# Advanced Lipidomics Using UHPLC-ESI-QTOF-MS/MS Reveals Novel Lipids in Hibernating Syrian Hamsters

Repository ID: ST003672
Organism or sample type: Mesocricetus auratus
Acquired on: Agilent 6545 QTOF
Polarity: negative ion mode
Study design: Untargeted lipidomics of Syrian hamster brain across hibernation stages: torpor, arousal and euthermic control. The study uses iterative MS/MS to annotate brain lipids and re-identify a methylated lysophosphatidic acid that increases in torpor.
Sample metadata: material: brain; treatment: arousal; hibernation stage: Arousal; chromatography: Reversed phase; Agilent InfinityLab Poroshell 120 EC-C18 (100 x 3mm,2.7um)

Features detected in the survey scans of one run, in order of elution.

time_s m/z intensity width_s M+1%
754 583.543 8.1e2 2 -
754 927.713 7.2e2 4 -
755 1399.962 1.3e3 3 78
755 699.571 8.0e2 3 -
755 723.613 2.8e3 4 57
755 749.631 1.1e3 4 65
755 238.073 7.2e2 17 -
756 1425.977 2.2e3 3 80
756 930.715 1.4e3 5 59
756 1447.960 1.4e3 3 95
756 697.598 1.0e3 4 61
756 420.303 7.2e2 3 -
756 1024.040 2.3e3 361 -
756 783.682 1.2e3 4 -
756 1012.718 7.2e2 3 -
757 780.708 2.7e3 5 43
757 1451.993 2.1e3 4 85
757 686.619 1.2e3 4 56
757 764.638 1.0e3 2 71
757 782.592 9.0e2 3 -
757 387.218 7.8e2 3 -
757 455.277 3.3e3 76 -
757 713.641 2.4e3 4 54
757 756.661 1.0e3 6 -
757 180.015 8.7e2 22 -
757 784.696 8.6e2 12 -
758 807.670 2.5e3 12 77
758 1474.977 1.2e3 3 -
758 760.656 1.1e3 5 64
758 787.676 9.5e2 5 -
758 757.666 3.0e3 4 50
758 680.654 2.0e3 3 41
758 730.644 1.9e3 5 47
758 692.655 9.1e2 4 -
758 755.652 8.7e2 8 -
758 780.636 8.2e2 2 -
758 728.631 8.1e2 7 -
758 698.621 7.5e2 3 -
759 722.665 3.3e3 4 52
759 812.653 1.7e3 4 51
759 456.280 1.2e3 50 -
759 725.641 1.1e3 4 -
759 1006.827 8.1e2 7 56
759 450.330 1.9e3 225 -
759 101.001 1.0e3 8 -
759 1502.005 8.7e2 8 88
760 482.297 2.0e3 52 -
760 732.640 8.4e2 3 -
760 684.588 8.0e2 9 -
760 341.198 1.0e3 48 -
760 503.204 7.4e2 18 -
761 773.003 8.8e2 14 -
761 1046.849 8.2e2 3 -
761 900.940 8.1e2 3 -
762 994.819 3.5e3 3 55
762 669.558 3.4e3 4 43
762 1020.835 2.8e3 4 62
762 695.574 2.2e3 4 43
762 567.003 7.3e2 7 -
762 488.969 7.2e2 7 -
763 649.612 1.1e3 10 -
764 763.645 2.7e3 4 56
764 309.172 2.0e3 365 -
764 821.686 1.8e3 16 62
764 745.634 1.7e3 4 -
764 1478.005 1.4e3 7 99
764 1499.991 7.8e2 5 124
764 711.614 4.9e3 4 54
764 455.026 7.6e2 19 -
765 687.569 9.0e2 3 -
765 713.584 1.8e3 4 53
766 1427.994 2.4e3 3 78
766 1449.975 1.3e3 4 103
766 794.723 9.9e2 5 62
767 724.681 4.3e3 5 52
767 451.328 9.1e2 142 -
767 720.686 8.8e2 2 -
767 774.672 1.6e3 5 -
767 801.692 1.3e3 4 63
767 798.717 1.2e3 5 46
768 768.707 4.1e3 5 54
768 1454.009 2.6e3 4 94
768 1475.991 2.1e3 4 80
768 771.682 1.3e3 6 55
768 744.660 1.2e3 4 51
768 694.670 2.7e3 4 49
769 890.702 4.5e3 3 70
769 736.681 2.5e3 5 53
770 445.254 7.5e2 70 -
771 733.634 1.0e3 4 63
771 194.081 8.5e2 46 -
772 551.025 3.1e3 43 -
772 239.127 8.4e2 58 -
772 446.965 8.0e2 47 -
772 707.618 1.1e3 4 -
773 1060.875 7.2e2 6 74
773 430.015 7.2e2 20 -
774 138.018 8.2e2 24 -
774 224.023 7.6e2 53 -
774 860.924 7.2e2 12 -
